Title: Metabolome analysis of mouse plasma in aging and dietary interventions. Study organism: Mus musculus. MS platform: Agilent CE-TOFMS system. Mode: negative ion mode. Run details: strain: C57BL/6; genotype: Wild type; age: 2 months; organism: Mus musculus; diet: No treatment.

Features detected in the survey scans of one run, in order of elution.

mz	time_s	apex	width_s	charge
118.927	560	1.8e3	4	-
77.023	560	1.4e3	13	-
144.991	561	1.7e3	73	-
73.029	561	1.4e3	5	-
120.173	561	8.5e3	10	-
60.166	561	7.5e3	19	-
60.261	561	6.2e3	8	-
60.492	561	4.5e3	8	-
120.856	561	3.0e3	5	-
118.363	562	2.1e3	8	-
106.022	562	1.9e3	53	-
58.942	563	4.8e3	7	-
60.909	563	2.9e3	7	-
123.990	563	2.3e3	5	-
118.332	563	2.2e3	7	-
60.582	563	3.9e3	3	-
61.930	563	1.4e3	4	-
61.145	564	2.9e3	8	-
60.130	565	9.6e3	9	-
118.388	565	2.0e3	6	-
96.970	565	1.7e3	9	-
155.004	565	1.5e3	50	-
120.415	565	4.9e3	3	-
120.767	566	3.2e3	3	-
61.784	566	1.5e3	9	-
134.044	568	2.1e3	16	-
92.132	569	7.4e3	7	-
96.974	569	1.7e3	20	-
194.984	569	1.4e3	3	-
119.975	570	7.5e3	3	-
118.097	570	2.1e3	11	-
123.993	571	2.1e3	10	-
119.810	571	1.1e4	4	-
120.696	572	3.5e3	5	-
119.885	573	8.5e3	9	-
120.837	573	3.0e3	5	-
60.872	573	2.9e3	7	-
121.253	574	2.4e3	3	-
59.914	575	8.8e3	10	-
60.185	575	7.3e3	73	-
118.870	575	1.8e3	5	-
194.989	575	1.7e3	5	-
61.090	575	3.5e3	17	-
60.790	576	3.0e3	7	-
120.972	576	2.8e3	6	-
118.901	576	1.6e3	4	-
60.555	577	4.0e3	9	-
121.997	577	1.4e3	9	-
60.682	578	3.4e3	9	-
61.109	578	3.1e3	5	-
61.131	579	2.9e3	5	-
121.311	579	2.4e3	15	-
134.044	579	2.2e3	4	-
118.262	579	2.1e3	7	-
118.388	579	2.1e3	4	-
61.573	579	1.9e3	5	-
92.509	579	1.5e3	5	-
60.166	579	7.1e3	9	-
120.434	579	4.7e3	5	-
60.473	579	4.6e3	5	-
121.214	581	2.6e3	6	-
61.482	581	2.0e3	7	-
134.048	581	2.0e3	4	-
60.093	581	1.1e4	16	-
118.350	582	2.3e3	10	-
118.882	582	1.7e3	5	-
120.818	583	3.2e3	5	-
118.376	583	2.1e3	9	-
122.047	583	2.8e3	7	-
60.148	584	7.5e3	7	-
61.382	584	2.2e3	5	-
118.959	584	1.9e3	7	-
61.834	584	1.6e3	6	-
92.146	585	7.5e3	13	-
62.028	586	2.4e3	5	-
59.983	586	1.3e4	23	-
59.937	586	8.6e3	5	-
60.121	587	9.2e3	11	-
62.032	587	2.5e3	7	-
58.847	588	4.5e3	7	-
120.486	588	4.4e3	5	-
60.555	588	4.1e3	6	-
118.426	588	2.1e3	5	-
59.959	588	8.1e3	9	-
60.094	589	1.1e4	10	-
92.191	589	4.2e3	51	-
134.044	589	2.2e3	11	-
61.647	589	1.8e3	5	-
122.004	589	1.5e3	5	-
58.563	590	3.3e3	5	-
60.909	590	2.8e3	13	-
96.974	590	1.8e3	5	-
61.729	590	1.6e3	5	-
137.048	590	1.4e3	5	-
58.634	591	4.1e3	7	-
59.743	592	1.3e4	3	-
58.857	592	4.2e3	6	-
118.249	592	2.4e3	8	-
121.760	592	1.8e3	3	-
103.005	593	7.5e3	5	-
60.166	593	7.4e3	17	-
60.628	593	3.8e3	5	-
60.773	593	3.1e3	5	-
119.931	594	7.8e3	5	-
60.284	594	6.2e3	6	-
61.893	594	1.5e3	7	-
58.607	594	3.9e3	4	-
62.028	594	2.3e3	7	-
118.680	594	1.8e3	6	-
61.921	594	1.5e3	6	-
61.857	595	1.4e3	7	-
134.048	596	2.0e3	8	-
61.948	596	1.4e3	5	-
58.731	596	4.7e3	7	-
121.407	596	2.0e3	4	-
96.970	597	1.7e3	6	-
155.004	597	1.4e3	12	-
121.253	598	2.3e3	9	-
194.984	598	1.6e3	8	-
120.275	599	6.0e3	5	-
61.263	599	2.2e3	6	-
118.730	599	1.9e3	6	-
59.847	600	9.9e3	6	-
121.318	600	2.2e3	7	-
61.418	600	2.0e3	5	-
61.596	600	1.8e3	5	-
121.779	600	1.6e3	4	-
60.392	601	4.9e3	5	-
61.309	601	2.2e3	5	-
96.974	601	1.6e3	18	-
61.724	601	1.5e3	6	-
60.207	602	6.8e3	4	-
118.965	602	1.9e3	4	-
61.491	602	1.9e3	3	-
194.989	602	1.5e3	22	-
60.759	603	3.2e3	5	-
61.109	603	2.8e3	5	-
121.407	604	2.1e3	7	-
61.509	604	1.8e3	6	-
666.025	604	1.5e3	86	-
191.020	604	8.4e3	3	-
91.004	604	5.5e3	86	-
137.048	604	1.5e3	11	-
60.148	605	7.8e3	3	-
118.559	605	2.1e3	7	-
118.363	606	2.1e3	9	-
61.446	606	2.1e3	9	-
121.292	606	2.3e3	11	-
118.274	606	2.3e3	8	-
61.792	606	1.5e3	4	-
118.401	607	2.1e3	5	-
121.651	607	1.7e3	7	-
120.984	608	2.7e3	4	-
137.043	608	1.5e3	11	-
61.231	608	2.4e3	4	-
59.932	609	8.4e3	4	-
92.147	609	7.9e3	6	-
92.219	609	3.5e3	9	-
60.863	609	2.8e3	8	-
121.676	609	1.7e3	14	-
120.754	610	3.2e3	3	-
121.484	611	2.0e3	7	-
118.718	611	1.8e3	6	-
58.803	612	4.6e3	4	-
121.394	612	2.2e3	4	-
244.985	612	1.9e3	155	-
59.842	612	9.8e3	5	-
92.224	612	3.3e3	9	-
120.997	612	2.6e3	4	-
121.535	612	1.9e3	5	-
58.634	613	4.0e3	7	-
120.173	614	8.2e3	11	-
60.166	614	7.2e3	11	-
120.959	614	2.7e3	6	-
183.028	614	1.9e3	4	-
60.094	614	1.1e4	37	-
210.010	614	9.2e3	5	-
165.019	614	4.6e3	5	-
211.014	614	3.1e3	5	-
104.000	614	2.4e3	5	-
118.010	614	1.9e3	7	-
61.519	615	2.0e3	5	-
118.857	615	1.7e3	5	-
106.022	615	1.7e3	21	-
61.090	616	3.5e3	5	-
61.209	616	2.6e3	12	-
60.818	617	2.9e3	4	-
92.269	617	2.8e3	6	-
118.768	617	1.7e3	5	-
99.008	618	9.5e3	3	-
192.020	618	7.2e3	3	-
219.007	618	5.2e3	3	-
113.025	618	2.8e3	4	-
92.526	618	1.6e3	5	-
61.898	618	1.4e3	5	-
59.983	619	1.3e4	28	-
118.928	619	2.0e3	4	-
61.669	619	1.7e3	7	-
121.311	620	2.3e3	7	-
61.802	620	1.6e3	9	-
61.331	620	2.1e3	4	-
61.523	620	1.8e3	6	-
144.991	620	1.4e3	28	-
61.619	621	1.7e3	7	-
60.185	622	7.2e3	44	-
60.773	622	3.3e3	10	-
119.714	622	1.2e4	7	-
58.821	622	4.5e3	9	-
122.042	623	2.7e3	5	-
91.035	623	2.1e3	5	-
92.404	623	2.1e3	5	-
92.191	624	3.5e3	19	-
60.664	624	3.5e3	9	-
115.006	624	2.3e3	4	-
58.942	624	4.6e3	6	-
120.856	624	3.2e3	6	-
61.204	624	2.5e3	10	-
61.245	624	2.4e3	6	-
682.017	624	1.9e3	18	1
59.693	625	1.4e4	9	-
121.407	625	2.0e3	4	-
61.601	625	1.8e3	7	-
61.163	626	2.7e3	7	-
118.123	626	2.1e3	5	-
118.338	626	2.0e3	5	-
92.163	627	4.1e3	6	-
121.998	627	1.4e3	6	-
77.024	628	1.5e3	37	-
96.974	628	1.4e3	5	-
120.690	628	3.4e3	6	-
60.940	628	2.8e3	5	-
61.327	628	2.2e3	7	-
60.455	629	4.5e3	7	-
61.272	629	2.2e3	5	-
118.351	629	2.2e3	5	-
137.048	629	1.5e3	5	-
155.004	629	1.4e3	18	-
92.133	630	7.0e3	7	-
120.480	630	4.7e3	4	-
121.651	630	1.7e3	5	-
92.448	631	2.0e3	9	-
59.979	632	1.3e4	6	-
137.044	632	1.6e3	4	-
60.591	632	3.9e3	7	-
92.537	632	1.5e3	8	-
120.282	634	6.2e3	5	-
121.747	634	1.5e3	5	-
120.243	634	6.3e3	7	-
120.882	634	2.8e3	5	-
121.709	634	1.6e3	4	-
59.806	635	1.0e4	7	-
59.842	635	9.7e3	8	-
60.167	635	7.1e3	17	-
60.945	635	2.7e3	4	-
121.183	635	2.6e3	4	-
118.136	635	2.2e3	5	-
121.522	635	1.8e3	5	-
121.818	635	1.6e3	5	-
106.022	636	1.6e3	9	-
58.564	636	3.3e3	5	-
77.995	636	3.0e3	168	-
61.136	636	2.8e3	7	-
145.009	637	9.6e3	5	-
60.148	637	7.6e3	13	-
61.291	637	2.4e3	9	-
75.980	637	1.9e3	37	-
60.121	638	9.3e3	11	-
60.886	638	3.0e3	4	-
61.559	638	1.8e3	6	-
60.718	638	3.2e3	5	-
120.217	639	7.1e3	5	-
61.701	639	1.7e3	5	-
121.247	640	2.4e3	6	-
120.741	640	3.4e3	5	-
61.254	640	2.2e3	4	-
118.199	640	2.1e3	4	-
120.415	642	5.0e3	3	-
73.030	642	1.6e3	113	-
92.314	643	2.4e3	7	-
120.697	644	3.3e3	5	-
92.286	644	2.6e3	4	-
61.898	644	1.6e3	5	-
59.914	644	8.4e3	4	-
120.173	644	8.2e3	5	-
119.911	645	8.0e3	6	-
155.000	645	1.5e3	5	-
119.847	646	9.1e3	6	-
60.682	646	3.3e3	8	-
59.950	646	7.9e3	3	-
61.291	646	2.4e3	5	-
118.287	646	2.2e3	9	-
118.965	646	2.0e3	4	-
144.996	646	1.5e3	3	-
121.850	648	1.5e3	6	-
60.664	648	3.5e3	3	-
123.990	648	2.1e3	5	-
119.949	650	8.1e3	6	-
61.898	650	1.6e3	7	-
194.984	650	1.5e3	10	-
683.010	650	1.4e3	17	-
121.548	650	1.9e3	5	-
59.983	651	1.3e4	5	-
60.149	651	7.7e3	7	-
58.534	651	3.0e3	7	-
682.024	651	2.2e3	23	-
61.482	651	1.9e3	3	-
60.410	652	4.9e3	7	-
58.972	652	4.5e3	7	-
60.167	652	7.6e3	20	-
121.143	652	3.1e3	5	-
121.689	653	1.7e3	5	-
155.004	653	1.5e3	11	-
59.979	654	1.4e4	15	-
92.191	654	3.5e3	14	-
61.546	654	1.9e3	7	-
61.628	654	1.7e3	7	-
119.988	654	6.7e3	9	-
120.384	655	5.1e3	8	-
106.022	656	1.7e3	13	-
92.269	656	2.8e3	7	-
60.185	657	7.2e3	23	-
58.750	657	4.4e3	6	-
58.705	657	4.4e3	5	-
60.415	658	4.7e3	5	-
120.422	658	4.6e3	6	-
121.510	658	1.9e3	3	-
120.824	659	3.0e3	4	-
62.028	659	3.0e3	7	-
121.625	659	1.8e3	5	-
60.338	660	5.3e3	6	-
120.460	660	4.4e3	8	-
61.322	660	2.2e3	5	-
92.191	661	3.4e3	5	-
121.638	661	1.7e3	5	-
144.991	661	1.6e3	36	-
137.044	661	1.6e3	22	-
58.954	662	4.9e3	6	-
120.882	662	2.8e3	5	-
121.182	662	2.8e3	9	-
118.237	662	2.2e3	7	-
118.566	663	2.0e3	5	-
60.673	664	3.4e3	9	-
92.303	664	2.6e3	5	-
96.974	664	1.7e3	15	-
155.004	664	1.5e3	9	-
58.838	664	4.4e3	5	-
121.587	664	1.8e3	9	-
121.279	665	2.5e3	4	-
123.994	665	1.9e3	10	-
75.983	666	1.7e3	9	-
92.470	666	1.7e3	6	-
58.767	667	4.7e3	5	-
121.612	667	1.9e3	7	-
59.734	668	1.3e4	5	-
118.483	668	2.0e3	6	-
58.972	669	4.6e3	12	-
682.021	669	1.8e3	12	-
194.984	669	1.4e3	11	-
61.172	670	2.6e3	10	-
118.730	670	1.7e3	6	-
118.249	670	2.2e3	3	-
61.509	670	2.0e3	7	-
682.031	670	1.9e3	5	-
60.113	671	9.8e3	6	-
58.652	671	4.4e3	7	-
118.123	671	2.2e3	9	-
91.038	671	2.2e3	7	-
61.336	671	2.2e3	5	-
92.504	671	1.5e3	13	-
61.090	672	3.4e3	3	-
121.689	672	1.6e3	11	-
120.173	673	8.1e3	8	-
58.937	673	4.7e3	6	-
60.419	673	4.7e3	8	-
118.047	673	2.0e3	3	-
60.130	674	9.2e3	8	-
92.509	674	1.5e3	6	-
683.011	674	1.4e3	26	-
59.983	674	1.3e4	23	-
92.133	674	7.9e3	4	-
121.548	674	1.8e3	6	-
92.538	674	1.5e3	5	-
121.779	675	1.6e3	3	-
120.211	676	6.8e3	7	-
92.314	676	2.4e3	5	-
696.025	676	1.4e3	42	-
58.714	676	4.3e3	5	-
92.448	676	1.8e3	5	-
61.697	677	1.7e3	5	-
58.678	678	4.5e3	7	-
60.211	678	7.2e3	11	-
60.578	679	3.9e3	6	-
61.090	679	3.4e3	7	-
121.195	679	2.5e3	4	-
106.022	679	1.9e3	16	-
118.832	679	1.7e3	7	-
120.856	680	3.1e3	3	-
60.094	680	1.1e4	13	-
61.829	680	1.5e3	7	-
156.990	682	1.1e4	6	-
